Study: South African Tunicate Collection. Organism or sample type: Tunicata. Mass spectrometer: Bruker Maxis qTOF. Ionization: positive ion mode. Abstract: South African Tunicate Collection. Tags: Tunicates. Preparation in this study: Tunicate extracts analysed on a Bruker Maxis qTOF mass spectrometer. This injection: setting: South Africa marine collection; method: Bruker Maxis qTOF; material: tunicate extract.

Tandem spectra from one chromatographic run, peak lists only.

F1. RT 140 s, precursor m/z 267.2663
109.1034(0.06)
121.0130(0.06)
145.0075(0.43)
163.0180(1.00)
164.0228(0.26)
165.0089(0.07)
181.0312(0.31)
195.0196(0.06)
205.0277(0.10)
209.1153(0.05)
223.0380(0.06)
226.9433(0.07)
265.1776(0.06)

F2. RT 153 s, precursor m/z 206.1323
98.9746(0.09)
101.0185(0.14)
121.0067(0.05)
145.0079(1.00)
158.9632(0.08)
163.0177(0.61)
164.0228(0.16)
172.1131(0.08)
178.1221(0.06)
181.0305(0.25)
206.1331(0.07)

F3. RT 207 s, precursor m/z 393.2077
143.0789(0.10)
149.0220(0.25)
150.0267(0.11)
163.0226(0.05)
185.1212(0.06)
293.1719(0.06)
347.1250(0.06)
391.1934(0.07)
393.2114(1.00)

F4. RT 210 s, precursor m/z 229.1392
98.9741(0.05)
125.0611(0.07)
145.0060(0.08)
161.0260(0.06)
163.0197(0.15)
167.9560(0.09)
169.1024(0.07)
229.1411(1.00)

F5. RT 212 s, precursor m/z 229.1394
98.9747(0.07)
101.0180(0.05)
102.9976(0.05)
108.0312(0.08)
121.0058(0.10)
149.0008(0.06)
163.0195(0.18)
174.9791(0.06)
181.0347(0.05)
191.1010(0.07)
229.1426(1.00)

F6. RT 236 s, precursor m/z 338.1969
137.0814(0.30)
138.0641(0.69)
157.0840(0.59)
205.1304(0.52)
249.1502(0.26)
250.1502(0.37)
271.0722(0.39)
293.1725(1.00)
294.1774(0.55)
299.0377(0.39)
338.1989(0.92)

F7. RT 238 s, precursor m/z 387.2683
149.0242(0.05)
178.1214(0.09)
205.1322(1.00)
206.1353(0.10)
207.1105(0.11)

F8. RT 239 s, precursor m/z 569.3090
121.0525(0.05)
352.2005(0.05)
356.8250(0.05)
509.3357(0.03)
566.3699(0.05)
569.3145(1.00)

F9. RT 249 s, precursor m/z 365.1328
147.0829(0.06)
156.1384(0.16)
157.1344(0.10)
160.9932(0.07)
163.0183(0.10)
163.1066(0.06)
182.1901(1.00)
183.1514(0.32)
183.1923(0.13)
184.1563(0.10)
185.1133(0.21)
185.1360(0.06)
205.1317(0.11)
279.0939(0.07)
281.9280(0.09)
307.1169(0.13)
317.1532(0.08)
322.9145(0.08)
326.3390(0.07)
365.1297(0.06)

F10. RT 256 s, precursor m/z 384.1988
133.0860(0.05)
178.1203(0.14)
183.1505(0.11)
184.1501(0.05)
205.1311(1.00)
232.1320(0.06)
254.1506(0.11)
265.1313(0.05)
295.7039(0.07)
351.7003(0.07)
373.2171(0.07)
374.1956(0.07)
384.2010(0.27)

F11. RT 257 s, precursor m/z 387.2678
155.0978(0.06)
178.1212(0.14)
179.1234(0.03)
205.1315(1.00)
206.1356(0.12)
223.0920(0.05)
223.1448(0.04)
255.1408(0.06)
341.1166(0.04)
368.6729(0.06)
384.2020(0.03)
384.7106(0.10)
384.7531(0.05)
385.1990(0.04)
385.7212(0.06)

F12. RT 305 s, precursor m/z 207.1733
91.0536(0.03)
103.0239(0.04)
109.0629(0.06)
120.0524(0.04)
120.0797(0.03)
121.0891(0.04)
122.0715(0.24)
123.0806(0.17)
123.9662(0.05)
124.0802(0.04)
133.1027(0.03)
134.1078(0.03)
135.0811(0.10)
135.1075(0.03)
136.0853(0.05)
137.0989(0.02)
143.0013(0.04)
149.0967(0.04)
149.1205(0.04)
153.0944(0.03)
161.0008(0.04)
162.8965(0.04)
163.0196(0.08)
163.1169(0.04)
164.1197(0.05)
164.1413(0.03)
165.0157(0.02)
165.0561(0.04)
173.1086(0.04)
179.1329(0.04)
188.1200(0.03)
205.1292(0.12)
207.1740(1.00)

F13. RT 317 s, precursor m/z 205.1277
121.0895(0.45)
128.0592(0.11)
134.0979(0.24)
135.1050(0.22)
144.0234(0.17)
145.0079(0.27)
163.0202(0.28)
172.0870(0.16)
178.1215(0.17)
187.1159(0.29)
205.1266(1.00)

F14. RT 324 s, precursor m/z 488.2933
209.0784(0.10)
243.8047(0.08)
255.1725(0.08)
261.1129(0.25)
274.7649(0.09)
279.1303(0.10)
307.1481(0.08)
313.7163(0.08)
333.1597(0.05)
337.2552(0.07)
395.2651(0.09)
408.7205(0.08)
413.2806(0.25)
414.2645(0.07)
420.0764(0.08)
428.1964(0.07)
444.1013(0.09)
469.2293(0.13)
470.2933(0.06)
488.2969(1.00)

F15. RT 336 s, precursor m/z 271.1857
107.0911(0.08)
109.1005(0.07)
110.1016(0.09)
140.9569(0.08)
143.1008(0.09)
145.1031(0.07)
151.1085(0.09)
185.1173(0.06)
198.1055(0.12)
203.0826(0.09)
203.1024(0.11)
211.1016(0.08)
211.1392(0.15)
212.1490(0.13)
213.0923(0.07)
220.1013(0.08)
235.1313(0.07)
244.1414(0.16)
253.1362(0.16)
262.1382(0.13)
269.1406(0.13)
269.1712(0.11)
271.1885(1.00)

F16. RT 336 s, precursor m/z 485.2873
199.1495(0.19)
207.0999(0.22)
215.1752(0.24)
233.0778(0.26)
233.1240(0.23)
245.0826(0.23)
247.1655(0.18)
249.1684(0.24)
291.1892(0.25)
297.1212(0.18)
319.2408(0.19)
320.2570(0.19)
337.2478(1.00)
338.2573(0.33)
412.2859(0.83)
430.2917(0.66)
431.2608(0.25)
431.2951(0.25)
432.3080(0.20)
448.3033(0.52)
449.3043(0.36)
465.1423(0.20)
466.3134(0.97)
470.2870(0.45)
483.2026(0.18)

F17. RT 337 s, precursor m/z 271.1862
135.0843(0.06)
141.0687(0.05)
160.0865(0.04)
162.1251(0.06)
175.1140(0.07)
219.0853(0.08)
235.1330(0.16)
236.1335(0.08)
253.1305(0.04)
262.1431(0.05)
269.0797(0.05)
269.1812(0.09)
271.1861(1.00)

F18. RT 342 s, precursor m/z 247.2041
95.0882(0.05)
115.0487(0.06)
126.0966(0.05)
136.0892(0.17)
137.0945(0.05)
149.0972(0.09)
163.0289(0.07)
163.1121(0.06)
177.1335(0.05)
181.0291(0.11)
205.1295(0.04)
215.1406(0.14)
231.1983(0.05)
245.0787(0.07)
245.1556(0.14)
245.1989(0.05)
247.2063(1.00)

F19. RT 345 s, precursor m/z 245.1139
65.9738(0.75)
119.0872(0.60)
132.9938(0.65)
136.0902(0.48)
150.9769(0.96)
151.1123(0.51)
159.0845(0.75)
161.0966(0.67)
163.0170(0.53)
163.1086(0.65)
169.0211(0.66)
173.1347(0.77)
179.0888(0.81)
181.0691(1.00)
191.1448(0.91)
193.0857(0.66)
198.0499(0.81)
200.0955(0.75)
205.0135(0.62)
209.0181(0.76)
213.0440(0.54)
215.0561(0.75)
223.0338(0.57)
227.0712(0.60)
227.1430(0.63)
243.1315(0.53)
243.2081(0.58)

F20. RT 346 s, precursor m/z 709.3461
107.0493(0.14)
163.1126(0.37)
261.0783(0.19)
279.0904(0.56)
281.0951(0.12)
297.1008(0.31)
298.1044(0.13)
357.0913(0.79)
358.1015(0.22)
375.1017(0.64)
376.1131(0.19)
393.1135(1.00)
394.1119(0.17)
395.1095(0.14)
395.1430(0.15)
431.1642(0.15)
463.1384(0.29)
469.2122(0.12)
483.2074(0.47)
484.2096(0.37)
485.2068(0.19)
505.1451(0.43)
506.1495(0.12)
523.1564(0.24)
524.1588(0.13)
541.1648(0.55)
542.1738(0.33)
579.2184(0.18)
581.2405(0.12)
597.2263(0.76)
598.2321(0.20)
653.2917(0.80)
654.2966(0.38)
655.2988(0.13)
691.3421(0.19)
709.3516(0.70)

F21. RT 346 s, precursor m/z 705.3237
116.1148(0.04)
163.1148(0.13)
261.0793(0.38)
279.0916(0.48)
280.0942(0.13)
281.0923(0.04)
297.1026(0.49)
298.1003(0.11)
315.1151(0.08)
357.0942(0.10)
358.0951(0.06)
375.1040(0.22)
376.1117(0.04)
377.2197(0.04)
393.1110(0.31)
413.2634(0.04)
431.1662(0.12)
463.1255(0.08)
467.2326(0.05)
469.2267(0.08)
483.2043(1.00)
484.2061(0.38)
485.2079(0.09)
501.2127(0.06)
505.1465(0.16)
505.2407(0.05)
506.1392(0.04)
523.1548(0.05)
541.1668(0.14)
542.1651(0.05)
597.2220(0.24)
598.2211(0.06)
635.2849(0.06)
653.2897(0.23)
654.2920(0.07)
691.3354(0.04)

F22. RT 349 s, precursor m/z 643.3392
149.0573(0.05)
164.9180(0.05)
237.1172(0.07)
255.1253(0.04)
277.1143(0.08)
315.1516(0.05)
321.1715(0.05)
330.2257(0.05)
331.1469(0.07)
332.2031(0.07)
332.8487(0.05)
333.1685(1.00)
334.1712(0.18)
335.1820(0.12)
336.1769(0.05)
336.2076(0.04)
337.1071(0.10)
338.1085(0.05)
347.1758(0.05)
353.1601(0.05)
355.1415(0.07)
373.1465(0.05)
381.1514(0.04)
483.2057(0.04)
552.0109(0.03)
586.2307(0.05)
599.2953(0.03)

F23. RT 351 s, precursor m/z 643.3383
149.0613(0.04)
163.1095(0.10)
255.1272(0.04)
295.1772(0.05)
311.1838(0.07)
331.1564(0.11)
333.1672(1.00)
333.2735(0.07)
334.1740(0.22)
335.1842(0.08)
337.1086(0.36)
337.1592(0.08)
359.0519(0.06)
371.1750(0.06)
409.1504(0.09)
437.2017(0.04)
443.0941(0.05)
583.2456(0.04)
586.2274(0.07)
611.3137(0.07)
641.2560(0.05)

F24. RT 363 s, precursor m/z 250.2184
117.0906(0.40)
123.0826(0.60)
128.0643(0.52)
131.0915(0.56)
133.0652(0.58)
136.0873(0.71)
137.0977(1.00)
138.1017(0.61)
149.0975(0.97)
150.1040(0.87)
153.0598(0.39)
162.1266(0.52)
163.0159(0.41)
163.1397(0.39)
171.1160(0.50)
189.0974(0.76)
193.0944(0.50)
209.1229(0.42)
226.9782(0.69)
235.0991(0.55)

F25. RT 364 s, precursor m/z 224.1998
121.0270(0.10)
122.0934(0.06)
138.0959(0.06)
148.9860(0.05)
149.0230(1.00)
150.0246(0.09)
150.0617(0.06)
153.0873(0.07)
154.1579(0.07)
163.0206(0.09)
169.0905(0.05)
177.0559(0.16)
177.1304(0.09)
178.0637(0.04)
194.1589(0.04)
197.1503(0.10)
205.0200(0.05)
205.1251(0.06)
205.1528(0.11)
207.1359(0.04)
207.1707(0.05)
222.1885(0.05)
224.2018(0.39)

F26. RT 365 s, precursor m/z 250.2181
107.0863(0.12)
109.1012(0.20)
123.0782(0.31)
131.0864(0.17)
133.0661(0.13)
135.0793(0.15)
149.0955(0.22)
156.0938(0.15)
163.1103(0.23)
164.1227(0.22)
177.1341(0.14)
178.1550(0.17)
188.1101(0.21)
207.1373(0.25)
209.1633(0.14)
233.9199(0.19)
235.2033(0.15)
248.2026(0.30)
250.2216(1.00)

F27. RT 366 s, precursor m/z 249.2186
57.9619(0.09)
105.0728(0.08)
124.0843(0.07)
134.1016(0.06)
135.0918(0.06)
136.0883(0.11)
137.0902(0.07)
147.0804(0.05)
149.0961(0.18)
149.1229(0.08)
150.1069(0.11)
153.0882(0.08)
163.1057(0.08)
165.1271(0.06)
175.1139(0.07)
180.1363(0.08)
191.1050(0.06)
231.1336(0.05)
247.0945(0.06)
247.1286(0.16)
247.2087(0.13)
249.2219(1.00)

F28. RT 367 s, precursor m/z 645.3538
165.0176(0.03)
173.9494(0.03)
221.1184(0.06)
226.1111(0.04)
228.0472(0.04)
237.1147(0.04)
239.1124(0.03)
240.0647(0.03)
249.1845(0.04)
256.1360(0.03)
267.1963(0.07)
268.2005(0.02)
269.0977(0.04)
270.9932(0.03)
277.0979(0.06)
293.1743(0.03)
295.1943(0.08)
296.1892(0.03)
297.0923(0.04)
317.1757(0.04)
330.2286(0.04)
331.1941(0.04)
333.1673(1.00)
333.2406(0.03)
334.1698(0.28)
335.1129(0.04)
335.1844(0.86)
336.1883(0.21)
336.2448(0.02)
337.1040(0.44)
337.1812(0.04)
338.1085(0.11)
449.6971(0.03)
601.3138(0.03)
629.4233(0.04)
645.3557(0.03)

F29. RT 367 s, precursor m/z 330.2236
105.0342(0.32)
119.0833(0.19)
121.1071(0.21)
133.1000(0.17)
136.9379(0.26)
147.1193(0.19)
149.0595(1.00)
149.0937(0.32)
153.0561(0.73)
154.0567(0.22)
165.0511(0.16)
165.0916(0.15)
183.0659(0.18)
187.0622(0.18)
193.1224(0.27)
209.1148(0.28)
211.1330(0.20)
221.1160(0.27)
225.1071(0.18)
229.1063(0.17)
237.1072(0.34)
239.1298(0.91)
249.1925(0.16)
253.2209(0.15)
255.1224(0.26)
267.1960(0.64)
269.0651(0.27)
271.1177(0.37)
283.1595(0.17)
287.1165(0.16)
293.1701(0.23)
295.1910(0.95)
296.1922(0.33)
297.2140(0.33)
311.1836(0.31)
328.2305(0.16)

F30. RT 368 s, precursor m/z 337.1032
93.0689(0.04)
116.0546(0.04)
142.0869(0.04)
161.0939(0.06)
162.1027(0.04)
191.1019(0.03)
205.0866(0.05)
214.9654(0.04)
220.1064(0.06)
227.0630(0.04)
249.1418(0.03)
263.1240(0.03)
271.1684(0.03)
275.1735(0.04)
277.1414(0.03)
293.0968(0.03)
300.2051(0.04)
317.1649(0.05)
335.1301(0.03)
335.1844(0.62)
335.2640(0.03)
335.2967(0.11)
337.1056(1.00)
